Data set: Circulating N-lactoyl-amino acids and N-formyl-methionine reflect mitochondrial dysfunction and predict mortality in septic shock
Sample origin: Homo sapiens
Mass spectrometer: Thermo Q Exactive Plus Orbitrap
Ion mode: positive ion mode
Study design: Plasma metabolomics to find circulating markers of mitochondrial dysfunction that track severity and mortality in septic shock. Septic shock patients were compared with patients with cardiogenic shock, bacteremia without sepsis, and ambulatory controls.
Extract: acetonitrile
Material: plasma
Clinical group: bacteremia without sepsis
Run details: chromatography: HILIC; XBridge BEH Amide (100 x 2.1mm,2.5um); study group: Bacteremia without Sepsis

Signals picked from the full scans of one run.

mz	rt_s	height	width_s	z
321.181	265	6.9e4	5	-
859.799	265	5.9e4	10	-
279.134	265	5.8e4	7	-
481.218	265	5.3e4	5	-
267.059	266	8.3e5	13	1
199.063	266	5.0e5	6	-
248.043	266	2.6e5	6	-
243.074	266	2.4e5	6	-
341.098	266	1.6e5	6	-
228.994	266	1.3e5	10	-
759.286	266	1.1e5	6	-
275.124	266	9.7e4	6	-
250.038	266	9.2e4	6	-
131.278	266	8.4e4	7	-
274.165	266	8.0e4	6	-
930.935	266	7.0e4	5	-
884.821	266	5.6e4	6	-
97.065	266	4.4e4	18	-
142.123	266	4.0e4	14	-
604.333	266	3.6e4	7	-
906.940	267	5.0e5	5	1
221.045	267	4.7e5	6	-
370.085	267	4.3e5	5	-
152.069	267	2.4e5	10	-
159.149	267	1.9e5	8	-
928.922	267	1.8e5	5	-
319.116	267	1.7e5	5	-
171.113	267	1.5e5	6	-
145.097	267	1.5e5	6	-
329.142	267	1.5e5	5	-
188.176	267	1.4e5	36	-
115.075	267	1.4e5	6	-
174.050	267	1.2e5	6	-
158.081	267	1.2e5	6	-
146.980	267	1.2e5	12	-
127.050	267	1.1e5	5	-
188.128	267	1.1e5	6	-
297.106	267	1.1e5	5	-
82.065	267	1.1e5	6	-
131.084	267	1.0e5	5	-
